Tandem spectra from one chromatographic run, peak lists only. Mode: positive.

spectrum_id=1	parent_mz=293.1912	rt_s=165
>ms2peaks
  202.1069|1.000
  102.0913|0.800
  145.0507|0.677
  123.1168|0.393
  99.0424|0.217
  193.1375|0.137
  101.0222|0.130
  103.0955|0.119
  203.1119|0.117
  228.1199|0.108
  81.0715|0.105
  124.1206|0.101
  84.0829|0.093
  100.0489|0.092
//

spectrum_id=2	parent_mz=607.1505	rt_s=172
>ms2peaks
  301.0748|1.000
  302.0756|0.347
  307.0785|0.172
  303.0635|0.159
  510.9814|0.140
  139.0674|0.110
  286.1437|0.109
  301.1391|0.106
  169.0979|0.104
  226.0546|0.094
  481.8598|0.093
  494.8667|0.091
  129.1023|0.088
  330.0789|0.088
//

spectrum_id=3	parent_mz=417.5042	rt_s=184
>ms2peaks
  216.1229|1.000
  159.0659|0.358
  123.1171|0.194
  176.0922|0.123
  217.1279|0.104
  102.0920|0.102
  242.1388|0.090
  115.0391|0.083
  129.1023|0.082
  102.1073|0.073
  195.1128|0.069
  99.0433|0.066
  112.0870|0.066
  95.0879|0.062
//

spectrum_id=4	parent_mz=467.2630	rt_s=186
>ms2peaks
  110.0711|1.000
  448.2295|0.442
  252.1103|0.354
  118.0845|0.340
  205.1187|0.331
  159.1132|0.321
  183.1498|0.262
  334.1843|0.249
  247.1187|0.225
  273.1506|0.220
  209.1668|0.219
  169.1009|0.210
  405.2234|0.202
  307.1762|0.187
//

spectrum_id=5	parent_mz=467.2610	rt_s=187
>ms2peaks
  252.1088|1.000
  110.0721|0.826
  448.2348|0.544
  207.0936|0.543
  141.1026|0.410
  205.1190|0.363
  159.1136|0.319
  183.1500|0.310
  405.2235|0.274
  334.1862|0.273
  118.0860|0.240
  166.0624|0.223
  234.1011|0.213
  260.1344|0.209
//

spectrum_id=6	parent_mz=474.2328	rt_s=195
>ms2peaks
  216.1225|1.000
  260.1119|0.962
  159.0669|0.625
  261.1177|0.501
  203.0564|0.470
  102.0922|0.292
  123.1159|0.287
  474.2316|0.251
  217.1268|0.229
  99.0448|0.205
  220.0790|0.183
  115.0424|0.180
  202.1054|0.136
  353.0845|0.125
//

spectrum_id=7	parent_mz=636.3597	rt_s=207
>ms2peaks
  110.0717|1.000
  420.2297|0.912
  183.1496|0.831
  205.1184|0.547
  208.1083|0.488
  209.0936|0.461
  448.2316|0.435
  294.1809|0.427
  363.2083|0.423
  252.1118|0.401
  588.3505|0.401
  211.1447|0.372
  181.0978|0.363
  322.1751|0.319
//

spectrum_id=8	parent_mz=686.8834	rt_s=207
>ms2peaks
  230.1140|1.000
  119.0817|0.925
  183.1495|0.791
  211.1442|0.601
  195.0769|0.475
  365.2072|0.430
  282.1819|0.398
  110.0711|0.394
  252.1102|0.342
  448.2322|0.277
  202.1186|0.196
  519.2675|0.188
  205.1191|0.179
  615.3627|0.179
//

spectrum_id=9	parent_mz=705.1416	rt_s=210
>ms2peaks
  229.1559|1.000
  230.1585|0.215
  183.1479|0.168
  157.1054|0.079
  112.0866|0.064
  199.1091|0.064
  227.1017|0.064
  683.4010|0.060
  181.0974|0.057
  182.0851|0.055
  226.1548|0.055
  217.0866|0.053
  102.0567|0.051
  431.2870|0.049
//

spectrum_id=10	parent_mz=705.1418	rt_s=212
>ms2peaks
  229.1566|1.000
  230.1562|0.241
  227.0997|0.187
  157.1075|0.167
  108.0465|0.163
  383.1741|0.163
  166.1383|0.154
  611.7582|0.143
  171.0759|0.140
  242.1506|0.136
  314.1328|0.136
  384.1805|0.134
  424.2819|0.134
  674.3463|0.134
//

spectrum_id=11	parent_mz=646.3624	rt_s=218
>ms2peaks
  226.1205|1.000
  227.1021|0.829
  169.1343|0.584
  197.1266|0.472
  171.1515|0.471
  199.1455|0.462
  198.1256|0.432
  115.0859|0.414
  129.1044|0.405
  211.1419|0.327
  310.2119|0.300
  261.0950|0.292
  338.1347|0.283
  136.0749|0.280
//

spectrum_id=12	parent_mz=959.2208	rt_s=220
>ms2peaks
  286.1761|1.000
  183.1494|0.280
  211.1457|0.257
  287.1782|0.235
  189.1250|0.138
  858.9209|0.087
  288.1795|0.081
  265.0722|0.078
  197.1279|0.063
  385.2409|0.061
  666.9670|0.060
  729.3433|0.059
  101.0695|0.054
  858.4003|0.053
//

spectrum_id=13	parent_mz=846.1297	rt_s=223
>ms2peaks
  169.1335|1.000
  577.2946|0.454
  379.1709|0.448
  211.1454|0.405
  110.0699|0.365
  804.4341|0.364
  205.1193|0.361
  280.1649|0.357
  408.2255|0.345
  484.2530|0.316
  228.1347|0.312
  252.1067|0.308
  136.0750|0.302
  200.1385|0.290
//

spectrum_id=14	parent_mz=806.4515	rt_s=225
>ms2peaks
  199.1435|1.000
  226.1536|0.589
  226.1200|0.547
  171.1494|0.489
  169.1331|0.465
  129.1031|0.375
  198.1248|0.343
  101.0740|0.322
  86.1017|0.303
  115.0868|0.295
  227.1050|0.288
  172.1498|0.261
  215.1395|0.250
  659.3586|0.240
//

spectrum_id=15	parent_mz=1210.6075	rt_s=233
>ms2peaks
  286.1761|1.000
  287.1817|0.465
  183.1562|0.225
  385.2538|0.207
  1050.0026|0.205
  610.7411|0.203
  867.4338|0.186
  211.1436|0.184
  239.1423|0.178
  302.1718|0.172
  1068.0208|0.163
  347.1130|0.159
  1003.0417|0.159
  613.2392|0.157
//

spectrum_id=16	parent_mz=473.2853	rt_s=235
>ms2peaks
  102.0925|1.000
  473.2832|0.452
  123.1169|0.276
  184.1713|0.177
  202.1057|0.094
  125.0972|0.088
  103.0738|0.080
  340.9557|0.080
  299.9173|0.078
  197.1053|0.074
  394.8355|0.074
  124.1219|0.073
  316.8847|0.073
  128.1067|0.070
//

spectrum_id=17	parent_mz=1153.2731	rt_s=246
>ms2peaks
  333.0642|1.000
  311.0776|0.448
  334.0648|0.385
  335.0697|0.189
  784.9482|0.186
  355.0474|0.184
  356.0512|0.173
  175.0771|0.133
  470.7628|0.133
  402.7350|0.128
  615.3775|0.128
  298.1951|0.121
  366.1360|0.119
  686.5892|0.117
//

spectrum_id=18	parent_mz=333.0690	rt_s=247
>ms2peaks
  333.0667|1.000
  156.0803|0.218
  177.0920|0.208
  156.0090|0.177
  264.1942|0.168
  124.9971|0.146
  149.0590|0.145
  230.0623|0.145
  173.0661|0.139
  93.0585|0.137
  177.0550|0.125
  105.0339|0.116
  257.0317|0.114
  178.0589|0.112
//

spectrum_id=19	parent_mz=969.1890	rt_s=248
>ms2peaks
  659.1100|1.000
  333.0659|0.749
  660.1141|0.299
  663.1279|0.282
  355.0545|0.246
  661.1033|0.243
  385.0565|0.239
  659.2131|0.181
  311.0880|0.177
  662.1105|0.126
  386.0526|0.122
  385.1330|0.113
  183.1075|0.109
  660.8883|0.109
//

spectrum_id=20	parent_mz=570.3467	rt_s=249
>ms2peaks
  184.0759|1.000
  202.1133|0.225
  104.1095|0.160
  570.3491|0.136
  86.0985|0.133
  185.0788|0.109
  125.0040|0.103
  413.2110|0.096
  452.2605|0.093
  412.2122|0.080
  145.0498|0.076
  358.8778|0.064
  470.9956|0.063
  184.0204|0.062
//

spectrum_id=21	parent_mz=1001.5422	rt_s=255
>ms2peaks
  280.1648|1.000
  572.3262|0.504
  211.1417|0.499
  740.3720|0.484
  205.1178|0.468
  467.2473|0.428
  439.2578|0.418
  136.0762|0.408
  426.2434|0.375
  169.1348|0.372
  252.1163|0.337
  468.2451|0.337
  863.4867|0.334
  402.7227|0.329
//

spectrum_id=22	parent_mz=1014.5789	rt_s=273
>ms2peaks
  183.1500|1.000
  280.1652|0.967
  197.1281|0.836
  110.0693|0.803
  396.2261|0.705
  325.1823|0.571
  169.1352|0.541
  448.2314|0.533
  101.0706|0.486
  509.3098|0.481
  198.1287|0.470
  792.4879|0.465
  230.1147|0.456
  315.2083|0.448
//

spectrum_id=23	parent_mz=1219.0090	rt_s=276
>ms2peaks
  426.2324|1.000
  185.1290|0.893
  572.3344|0.883
  183.1492|0.851
  298.2095|0.833
  862.4781|0.818
  354.1764|0.795
  280.1645|0.771
  1143.6565|0.748
  310.1730|0.728
  572.8322|0.723
  169.1345|0.664
  212.1443|0.638
  1144.6583|0.601
//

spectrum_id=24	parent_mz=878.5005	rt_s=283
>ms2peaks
  278.1927|1.000
  226.1160|0.500
  229.1545|0.378
  467.3002|0.376
  155.1177|0.354
  279.1949|0.333
  110.0736|0.311
  507.2227|0.292
  183.1524|0.284
  211.1454|0.278
  197.1249|0.238
  326.2108|0.222
  418.7645|0.214
  454.7876|0.214
//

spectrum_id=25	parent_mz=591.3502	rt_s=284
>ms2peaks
  278.1909|1.000
  233.1329|0.360
  279.1941|0.286
  234.1377|0.072
  105.0709|0.067
  191.0860|0.065
  155.0830|0.060
  91.0542|0.045
  117.0696|0.044
  280.1946|0.023
  207.1207|0.023
  179.0898|0.021
//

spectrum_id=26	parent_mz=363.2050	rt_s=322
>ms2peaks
  237.1013|1.000
  219.0908|0.250
  201.0794|0.239
  255.1126|0.197
  363.2096|0.190
  98.9900|0.150
  130.0256|0.126
  220.0957|0.123
  229.9720|0.116
  343.1472|0.111
  175.1193|0.109
  183.0673|0.109
  286.1172|0.109
  238.1025|0.106
//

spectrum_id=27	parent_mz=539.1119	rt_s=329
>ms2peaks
  539.1100|1.000
  480.0908|0.273
  184.0729|0.256
  169.1004|0.137
  104.1084|0.133
  374.0647|0.115
  404.0880|0.109
  481.1057|0.106
  518.3308|0.096
  192.9522|0.095
  482.0937|0.095
  304.8981|0.093
  450.0896|0.093
  519.3232|0.092
//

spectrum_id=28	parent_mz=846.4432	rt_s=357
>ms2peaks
  119.0858|1.000
  415.2119|0.635
  135.0810|0.392
  437.1941|0.320
  281.1387|0.281
  416.2168|0.187
  147.0655|0.106
  120.0890|0.079
  417.2157|0.048
  129.0559|0.048
  282.1442|0.045
  136.0849|0.045
  111.0434|0.038
  295.1182|0.029
//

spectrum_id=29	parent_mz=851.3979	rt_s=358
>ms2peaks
  437.1933|1.000
  438.1960|0.366
  119.0887|0.101
  437.2479|0.071
  159.0944|0.069
  147.0700|0.058
  830.8968|0.054
  324.9648|0.051
  427.0259|0.051
  466.2540|0.051
  120.8960|0.050
  296.1290|0.048
  630.9490|0.048
  135.0751|0.047
//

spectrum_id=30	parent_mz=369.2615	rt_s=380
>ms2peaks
  369.2611|1.000
  119.0843|0.159
  179.1405|0.135
  332.8923|0.114
  197.0133|0.111
  148.0987|0.106
  298.9061|0.106
  225.1472|0.103
  293.0719|0.103
  216.1564|0.100
  220.1346|0.096
  283.1022|0.095
  143.0907|0.093
  272.0512|0.093
//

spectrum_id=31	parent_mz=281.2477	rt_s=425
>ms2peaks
  149.0242|1.000
  150.0274|0.235
  121.0280|0.132
  150.9227|0.059
  152.0359|0.057
  137.0981|0.054
  74.0953|0.052
  118.0754|0.052
  97.0650|0.047
  151.1144|0.046
  198.9653|0.046
  219.2121|0.045
  77.0362|0.044
  193.9336|0.044
//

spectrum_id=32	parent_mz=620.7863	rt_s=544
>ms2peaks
  540.0072|1.000
  177.1126|0.749
  133.0865|0.571
  331.2140|0.502
  102.0692|0.487
  475.9991|0.436
  243.1842|0.422
  283.1733|0.385
  563.3837|0.378
  124.0841|0.367
  558.0229|0.353
  175.1017|0.349
  455.9824|0.327
  477.9904|0.305
//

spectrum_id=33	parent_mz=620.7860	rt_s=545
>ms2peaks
  133.0893|1.000
  476.0001|0.867
  477.9906|0.783
  102.0666|0.631
  177.1151|0.585
  540.0115|0.509
  257.2439|0.456
  191.1302|0.418
  317.1950|0.411
  415.9796|0.403
  616.4032|0.392
  232.1279|0.388
  85.1031|0.376
  500.1602|0.373
//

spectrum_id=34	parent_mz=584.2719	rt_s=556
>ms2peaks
  299.1441|1.000
  300.1452|0.157
  184.8966|0.124
  297.1245|0.116
  286.1302|0.110
  107.9677|0.096
  284.1220|0.095
  253.1433|0.089
  58.9075|0.087
  288.1526|0.087
  271.1480|0.086
  276.0471|0.081
  393.3305|0.074
  189.0872|0.073
//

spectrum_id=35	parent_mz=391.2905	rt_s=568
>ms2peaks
  149.0260|1.000
  391.2890|0.110
  167.0350|0.104
  184.8891|0.081
  389.2535|0.070
  115.9680|0.064
  120.9897|0.059
  239.1819|0.059
  148.9489|0.057
  258.1077|0.057
  337.2751|0.057
  150.0295|0.056
  156.9902|0.056
  121.0292|0.055
//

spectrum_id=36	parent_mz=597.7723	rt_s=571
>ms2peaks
  133.0894|1.000
  177.1157|0.638
  117.0951|0.401
  87.0480|0.316
  205.1519|0.284
  144.0806|0.252
  563.3837|0.250
  89.0632|0.248
  505.3652|0.234
  134.1057|0.225
  387.2372|0.216
  254.1479|0.200
  102.0708|0.195
  226.9538|0.195
//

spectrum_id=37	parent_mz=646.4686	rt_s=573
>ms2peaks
  133.0886|1.000
  177.1177|0.782
  173.1033|0.435
  221.1410|0.350
  124.0835|0.282
  125.0849|0.282
  621.4255|0.281
  332.7181|0.260
  102.0710|0.255
  164.1087|0.245
  99.0831|0.213
  178.1188|0.201
  188.1083|0.199
  117.0948|0.197
//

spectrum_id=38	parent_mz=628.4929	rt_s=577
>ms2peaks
  133.0896|1.000
  177.1169|0.608
  141.1671|0.515
  117.0932|0.431
  102.0691|0.404
  124.0874|0.304
  221.1393|0.288
  134.0916|0.260
  147.1022|0.225
  257.2534|0.225
  484.3309|0.225
  243.1285|0.198
  131.0867|0.188
  265.1915|0.181
//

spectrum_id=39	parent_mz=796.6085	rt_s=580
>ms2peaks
  177.1191|1.000
  199.2112|0.429
  235.1588|0.426
  117.0938|0.418
  141.1688|0.413
  133.0900|0.383
  265.1979|0.339
  662.4541|0.331
  175.1385|0.306
  199.0953|0.303
  222.1462|0.268
  275.1528|0.246
  233.1848|0.240
  88.0475|0.235
//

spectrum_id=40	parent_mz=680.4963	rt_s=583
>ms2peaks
  133.0897|1.000
  177.1159|0.560
  89.0613|0.436
  117.0941|0.349
  188.1076|0.265
  102.0697|0.258
  166.0947|0.252
  146.0990|0.229
  213.1485|0.225
  178.1169|0.216
  199.1317|0.206
  563.3876|0.156
  155.1039|0.155
  141.1697|0.149
//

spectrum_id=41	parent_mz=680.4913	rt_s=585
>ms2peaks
  141.1681|1.000
  177.1160|0.987
  133.0879|0.967
  166.0945|0.779
  221.1427|0.556
  89.0613|0.543
  323.2356|0.454
  254.1478|0.447
  621.4315|0.427
  117.0949|0.411
  199.0960|0.411
  144.0795|0.396
  257.2530|0.391
  417.2508|0.360
//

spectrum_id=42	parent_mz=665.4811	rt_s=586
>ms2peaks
  133.0907|1.000
  177.1144|0.485
  294.7166|0.367
  221.1445|0.345
  146.0957|0.323
  563.3836|0.300
  155.1036|0.298
  662.9698|0.286
  117.0943|0.283
  210.1192|0.278
  80.0557|0.259
  144.0796|0.229
  166.0994|0.221
  316.2304|0.221
//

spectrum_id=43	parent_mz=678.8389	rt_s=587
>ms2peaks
  133.0889|1.000
  177.1171|0.871
  144.0798|0.646
  89.0623|0.454
  563.3900|0.390
  141.1666|0.381
  117.0922|0.337
  166.0922|0.319
  103.0771|0.298
  168.1100|0.290
  199.1245|0.277
  146.0957|0.269
  417.2584|0.258
  263.1503|0.254
//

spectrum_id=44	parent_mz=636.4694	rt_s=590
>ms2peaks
  177.1200|1.000
  133.0893|0.989
  141.1687|0.263
  309.1981|0.232
  117.0936|0.227
  102.0691|0.216
  103.0793|0.208
  124.0867|0.205
  89.0608|0.194
  233.1783|0.190
  323.2182|0.190
  85.1036|0.183
  144.0792|0.183
  243.1805|0.182
//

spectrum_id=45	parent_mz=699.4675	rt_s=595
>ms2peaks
  133.0811|1.000
  177.1075|0.536
  89.0552|0.435
  365.0953|0.429
  210.1079|0.421
  117.0857|0.413
  144.0708|0.394
  221.1323|0.333
  85.0985|0.321
  188.0955|0.315
  102.0617|0.298
  146.0909|0.285
  124.0756|0.256
  141.1586|0.250
//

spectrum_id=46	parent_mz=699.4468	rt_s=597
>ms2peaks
  133.0781|1.000
  177.1010|0.944
  365.0868|0.623
  141.1549|0.599
  331.1859|0.354
  124.0725|0.328
  144.0694|0.324
  679.4156|0.313
  155.0903|0.309
  188.0932|0.309
  85.1001|0.307
  102.0602|0.303
  235.1358|0.279
  146.0822|0.267
//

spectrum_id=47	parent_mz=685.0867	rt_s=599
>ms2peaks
  177.0975|1.000
  133.0737|0.724
  146.0797|0.683
  141.1499|0.520
  117.0797|0.444
  102.0586|0.413
  221.1156|0.372
  265.1487|0.290
  309.1578|0.286
  679.3901|0.286
  284.7880|0.280
  188.0908|0.268
  131.0580|0.264
  228.1525|0.264
//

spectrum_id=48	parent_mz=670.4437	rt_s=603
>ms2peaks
  133.0785|1.000
  177.1050|0.531
  670.4436|0.453
  146.0873|0.406
  221.1266|0.406
  141.1559|0.317
  102.0636|0.307
  199.1138|0.254
  166.0864|0.242
  199.1955|0.226
  89.0563|0.219
  151.0817|0.208
  283.2033|0.205
  362.2165|0.205
//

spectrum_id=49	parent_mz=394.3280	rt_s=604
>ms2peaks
  394.3282|1.000
  134.0908|0.191
  322.2378|0.090
  323.2433|0.050
  324.2452|0.021
  135.0950|0.018
  158.9576|0.013
  251.1597|0.012
  355.2361|0.012
  336.2505|0.011
  93.0567|0.007
  107.0849|0.007
  136.9964|0.007
  264.2655|0.007
//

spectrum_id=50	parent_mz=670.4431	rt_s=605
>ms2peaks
  177.1042|1.000
  133.0800|0.908
  117.0851|0.474
  563.3499|0.377
  228.1610|0.363
  144.0704|0.361
  155.0914|0.291
  279.1926|0.275
  161.1103|0.273
  403.2067|0.249
  417.2262|0.242
  103.0681|0.234
  206.1280|0.229
  147.0952|0.227
//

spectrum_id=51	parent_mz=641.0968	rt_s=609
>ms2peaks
  133.0812|1.000
  177.1050|0.604
  315.2807|0.466
  102.0641|0.425
  316.2066|0.413
  141.1565|0.395
  309.1731|0.386
  117.0868|0.378
  103.0722|0.351
  124.0778|0.348
  219.1528|0.348
  146.0875|0.345
  621.3887|0.324
  164.9164|0.316
//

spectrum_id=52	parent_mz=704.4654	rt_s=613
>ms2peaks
  177.1060|1.000
  117.0857|0.588
  133.0799|0.391
  141.1558|0.346
  317.1808|0.306
  679.4284|0.292
  155.0880|0.288
  166.0820|0.269
  210.1082|0.246
  360.2361|0.236
  331.1987|0.215
  131.0635|0.213
  249.1584|0.213
  294.1945|0.211
//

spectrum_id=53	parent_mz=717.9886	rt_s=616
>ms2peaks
  133.0813|1.000
  177.1054|0.705
  117.0867|0.664
  621.3788|0.510
  141.1575|0.451
  315.2772|0.434
  102.0620|0.407
  315.2211|0.384
  166.0857|0.310
  475.2851|0.307
  563.3515|0.298
  89.0582|0.295
  257.2399|0.292
  505.2808|0.286
//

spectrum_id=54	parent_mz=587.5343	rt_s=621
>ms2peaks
  587.5334|1.000
  111.0443|0.076
  281.1330|0.067
  459.4655|0.062
  175.0971|0.059
  585.4727|0.059
  542.4451|0.058
  186.1262|0.057
  309.6937|0.056
  177.0146|0.055
  205.0809|0.055
  317.8980|0.055
  220.0208|0.053
  250.1227|0.053
//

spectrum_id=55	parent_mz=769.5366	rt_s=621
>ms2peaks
  117.0893|1.000
  133.0824|0.831
  316.2167|0.640
  737.4919|0.530
  191.1220|0.482
  232.1275|0.423
  190.1187|0.411
  305.2277|0.358
  177.1091|0.349
  279.1974|0.335
  491.2712|0.330
  210.1129|0.304
  489.3006|0.299
  109.0757|0.296
//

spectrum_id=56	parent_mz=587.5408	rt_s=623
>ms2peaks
  587.5390|1.000
  585.4164|0.090
  301.0402|0.088
  101.0642|0.078
  190.9093|0.077
  315.1810|0.075
  585.4585|0.075
  87.0451|0.072
  221.1120|0.067
  417.2065|0.064
  268.9191|0.063
  378.1449|0.061
  522.7292|0.061
  541.4779|0.060
//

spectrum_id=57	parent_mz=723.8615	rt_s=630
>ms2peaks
  133.0895|1.000
  141.1685|0.768
  191.1348|0.453
  117.0942|0.446
  177.1174|0.371
  124.0847|0.362
  89.0644|0.331
  265.1729|0.319
  178.1243|0.305
  175.1375|0.296
  146.0968|0.286
  187.1194|0.284
  301.2248|0.284
  461.2870|0.279
//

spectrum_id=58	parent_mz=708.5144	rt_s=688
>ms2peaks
  551.3314|1.000
  495.2682|0.882
  663.4568|0.711
  607.3912|0.703
  664.4604|0.501
  552.3319|0.498
  608.3944|0.383
  439.2033|0.379
  496.2684|0.303
  665.4652|0.126
  440.2086|0.121
  291.2310|0.111
  175.1281|0.090
  177.1134|0.087
//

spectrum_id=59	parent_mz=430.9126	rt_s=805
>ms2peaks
  365.1038|1.000
  158.9653|0.566
  90.9758|0.491
  429.2734|0.246
  162.9999|0.239
  161.0189|0.197
  429.3185|0.190
  177.0129|0.160
  226.9499|0.160
  146.1335|0.141
  165.0945|0.137
  175.0349|0.137
  313.0779|0.137
  177.8734|0.135
//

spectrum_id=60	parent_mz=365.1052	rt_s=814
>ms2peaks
  365.1081|1.000
  90.9758|0.299
  158.9680|0.293
  184.8889|0.261
  163.0008|0.232
  247.1656|0.145
  205.1220|0.135
  211.2135|0.135
  191.0242|0.125
  317.2137|0.123
  193.0767|0.117
  156.0152|0.113
  159.9654|0.107
  105.0386|0.105
//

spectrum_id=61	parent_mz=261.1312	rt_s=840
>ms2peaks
  261.1306|1.000
  161.0951|0.134
  133.0623|0.128
  220.1686|0.099
  206.1155|0.096
  91.0547|0.087
  179.1154|0.082
  137.1077|0.081
  156.0849|0.080
  157.1771|0.079
  189.0934|0.078
  249.1512|0.073
  105.0703|0.069
  119.0876|0.069
//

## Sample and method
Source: Homo sapiens
Acquired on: maXis
Method: RPLC positive mode, maXis impact HD
Material: breast milk
Study: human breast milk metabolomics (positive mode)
